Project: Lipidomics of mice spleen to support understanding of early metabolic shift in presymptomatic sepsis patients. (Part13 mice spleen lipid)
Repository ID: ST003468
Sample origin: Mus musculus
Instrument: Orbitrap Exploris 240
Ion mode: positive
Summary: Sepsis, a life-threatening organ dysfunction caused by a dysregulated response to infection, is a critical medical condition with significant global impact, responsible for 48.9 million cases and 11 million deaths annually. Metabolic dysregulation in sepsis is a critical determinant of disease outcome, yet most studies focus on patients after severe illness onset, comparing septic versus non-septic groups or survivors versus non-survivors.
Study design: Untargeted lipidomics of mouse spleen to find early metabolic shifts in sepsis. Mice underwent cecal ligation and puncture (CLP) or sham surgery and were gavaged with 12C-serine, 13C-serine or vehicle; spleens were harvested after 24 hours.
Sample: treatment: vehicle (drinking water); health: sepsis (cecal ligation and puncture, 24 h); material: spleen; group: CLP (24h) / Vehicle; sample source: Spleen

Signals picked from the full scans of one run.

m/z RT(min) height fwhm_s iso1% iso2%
564.535 10.13 3.6e5 10 42 -
728.604 10.13 2.9e5 10 53 -
748.585 10.14 1.3e6 13 45 23
1015.268 10.14 1.1e6 10 54 27
786.676 10.14 3.2e5 13 - -
586.520 10.14 2.4e5 9 46 -
412.778 10.14 2.2e5 10 - -
546.525 10.14 1.9e5 9 47 -
794.606 10.15 1.0e6 11 56 -
1026.283 10.15 9.4e5 10 89 86
1040.300 10.15 8.7e5 11 90 85
870.553 10.16 4.7e5 11 45 -
824.557 10.16 4.2e5 10 49 23
1005.167 10.17 7.8e5 9 85 -
990.187 10.17 3.0e5 9 - -
989.187 10.17 2.3e5 9 - -
818.608 10.17 2.1e5 12 - -
787.680 10.17 1.9e5 11 - -
991.187 10.18 3.1e5 9 70 36
740.518 10.18 2.4e5 12 43 -
814.623 10.24 8.9e5 17 - -
350.892 10.24 2.0e5 34 - -
863.635 10.26 2.8e5 15 46 -
1086.248 10.26 2.2e5 11 - -
1072.234 10.28 4.9e5 12 100 89
1100.266 10.29 1.2e6 9 103 98
862.632 10.29 5.3e5 14 - -
728.230 10.30 3.8e5 8 57 54
1087.250 10.31 2.3e5 11 85 -
776.559 10.34 2.1e5 15 - -
282.905 10.35 2.9e5 39 - -
802.285 10.38 7.1e5 8 - -
760.464 10.38 1.8e5 39 - -
803.286 10.39 5.9e5 9 - -
890.282 10.39 5.7e5 8 - -
824.615 10.39 2.0e5 8 - -
288.922 10.40 2.7e5 36 - -
860.147 10.40 2.0e5 3 - -
1104.171 10.41 5.6e5 8 110 98
928.249 10.41 4.1e5 7 - -
1163.232 10.41 3.5e5 5 - -
762.236 10.41 2.5e5 5 - -
926.253 10.42 6.3e5 12 - -
891.283 10.42 5.3e5 8 75 49
508.582 10.42 5.2e5 10 - -
982.312 10.42 4.7e5 5 80 76
1161.234 10.42 4.7e5 7 - -
841.216 10.42 4.0e5 5 - -
804.284 10.42 3.7e5 8 59 -
388.254 10.42 3.0e5 79 - -
821.586 10.42 2.2e5 7 - -
848.234 10.44 4.4e5 4 74 -
875.492 10.44 2.6e5 3 - -
686.550 10.44 2.2e5 5 - -
956.280 10.44 2.0e5 5 - -
855.149 10.45 2.1e6 9 79 70
821.191 10.45 7.2e5 10 - -
445.120 10.45 3.3e5 10 - -
509.586 10.45 3.1e5 5 - -
476.307 10.45 2.1e5 9 - -
860.237 10.46 5.1e5 8 - -
760.236 10.46 5.0e5 13 61 -
1162.231 10.46 4.5e5 9 - -
787.528 10.46 4.0e5 5 - -
840.173 10.46 4.0e5 7 - -
745.262 10.46 3.1e5 6 - -
965.250 10.47 1.0e6 10 - -
874.488 10.47 8.0e5 6 - -
223.064 10.47 3.4e5 7 - -
853.509 10.47 3.2e5 6 - -
283.175 10.47 3.0e5 7 - -
840.217 10.48 1.2e6 9 - -
429.089 10.48 5.4e5 10 - -
820.192 10.49 1.5e6 8 - -
1039.314 10.49 1.3e6 11 - -
1001.150 10.49 9.8e5 10 - -
841.644 10.49 8.8e5 8 75 -
745.622 10.49 8.4e5 12 69 -
839.173 10.49 5.3e5 9 - -
1000.178 10.50 1.4e6 9 47 -
1025.300 10.50 1.2e6 10 - -
1060.348 10.50 8.0e5 7 - -
285.010 10.50 7.5e5 10 - -
779.594 10.50 7.2e5 9 - -
1014.304 10.50 6.5e5 8 - -
861.237 10.50 5.8e5 8 - -
748.544 10.50 4.7e5 13 - -
250.075 10.50 3.7e5 10 - -
203.086 10.51 1.5e6 12 - -
359.028 10.51 1.5e6 9 - -
299.062 10.51 1.2e6 11 - -
963.250 10.51 1.2e6 7 - -
806.503 10.51 8.9e5 8 53 -
812.518 10.51 8.5e5 12 - -
966.254 10.51 5.2e5 9 - -
249.576 10.51 4.5e5 10 - -
249.826 10.51 4.5e5 10 - -
227.451 10.51 4.4e5 10 - -
355.070 10.52 1.5e6 8 38 -
268.978 10.52 1.0e6 8 - -
225.043 10.52 4.1e5 7 - -
1045.332 10.52 4.0e5 8 - -
341.018 10.52 2.9e5 5 - -
1403.004 10.53 1.1e6 8 - -
1013.305 10.53 7.5e5 11 - -
852.509 10.53 7.3e5 11 - -
967.250 10.53 5.7e5 8 - -
308.026 10.53 4.8e5 4 - -
709.557 10.53 4.6e5 9 - -
249.819 10.53 2.7e5 8 - -
1385.977 10.54 1.9e6 8 - -
964.252 10.54 1.3e6 10 - -
695.499 10.54 1.1e6 10 - -
1012.304 10.54 6.6e5 12 - -
813.522 10.54 4.4e5 8 - -
665.496 10.54 3.6e5 5 - -
1363.854 10.56 2.1e6 7 91 48
721.507 10.57 2.1e6 10 - -
203.081 10.57 8.3e5 10 - -
747.407 10.57 4.8e5 6 - -
734.529 10.57 4.3e5 7 - -
694.496 10.58 2.1e6 10 - -
766.581 10.58 1.7e6 9 - -
1386.979 10.58 1.0e6 7 56 -
778.588 10.58 9.8e5 9 - -
1373.967 10.58 6.6e5 7 - -
848.507 10.58 6.5e5 12 - -
737.477 10.58 5.5e5 6 - -
736.653 10.58 5.5e5 6 - -
1428.023 10.58 4.0e5 6 - -
702.215 10.58 3.1e5 5 - -
668.617 10.58 3.0e5 6 - -
388.254 10.58 2.4e5 58 - -
737.615 10.59 5.8e5 7 - -
749.549 10.59 4.8e5 10 - -
725.536 10.60 6.2e5 12 - -
736.432 10.60 4.4e5 7 - -
760.235 10.60 3.6e5 3 - -
223.064 10.60 3.6e5 9 - -
1427.020 10.60 2.7e5 3 - -
798.630 10.61 5.0e5 9 - -
1048.202 10.61 4.9e5 10 - -
696.505 10.61 2.9e5 6 - -
764.540 10.61 2.6e5 5 - -
924.270 10.62 3.3e5 9 - -
304.300 10.62 3.2e5 22 - -
765.540 10.62 2.2e5 3 - -
926.261 10.63 2.4e5 9 - -
928.254 10.63 2.3e5 4 - -
222.112 10.63 2.2e5 118 - -
445.120 10.64 2.6e5 13 - -
820.622 10.65 9.6e5 13 53 -
537.535 10.66 2.8e5 11 - -
610.625 10.66 2.0e5 8 - -
1013.263 10.71 6.2e5 9 91 62
1012.263 10.71 5.8e5 9 - -
540.535 10.71 5.0e5 10 43 -
214.918 10.71 2.8e5 116 - -
282.905 10.74 2.9e5 155 - -
744.591 10.75 5.3e5 13 55 -
822.637 10.89 1.8e6 15 51 -
774.601 10.89 1.3e6 23 51 -
742.573 10.89 3.8e5 14 - -
862.252 10.90 5.6e5 9 79 -
634.541 10.91 2.4e5 11 46 -
864.250 10.93 4.0e5 8 44 24
824.648 10.93 2.5e5 13 - -
839.218 10.93 1.9e5 11 - -
836.617 10.94 5.3e5 13 64 -
743.576 10.94 1.8e5 13 - -
766.536 10.95 4.9e5 12 48 -
1105.173 10.95 1.8e5 15 101 -
834.599 10.96 1.8e5 13 - -
794.607 10.98 6.6e5 12 58 -
755.570 10.99 1.9e5 12 - -
371.240 11.00 2.8e5 18 27 -
774.541 11.02 5.0e5 10 56 -
1073.235 11.02 4.2e5 25 - -
878.245 11.02 3.3e5 9 79 77
771.572 11.03 2.1e5 15 - -
798.541 11.06 3.8e5 11 56 -
768.589 11.09 6.9e5 14 50 -
776.252 11.09 1.9e5 10 - -
670.188 11.12 1.7e6 10 60 48
774.253 11.12 3.7e5 9 77 -
782.569 11.12 1.8e5 15 77 96
968.205 11.14 6.0e5 10 96 84
1074.234 11.16 3.8e5 23 66 -
1101.266 11.17 6.8e5 21 93 59
972.203 11.17 1.9e5 9 38 -
1044.203 11.19 1.8e6 26 96 90
1100.266 11.19 6.1e5 23 - -
1072.234 11.19 4.3e5 25 - -
800.617 11.23 3.0e5 23 - -
838.632 11.24 1.0e6 19 54 17
824.616 11.25 6.6e5 14 49 15
778.573 11.32 1.2e6 42 - -
779.578 11.36 6.0e5 21 - -
850.251 11.36 2.0e5 15 84 -
856.150 11.38 3.8e5 11 - -
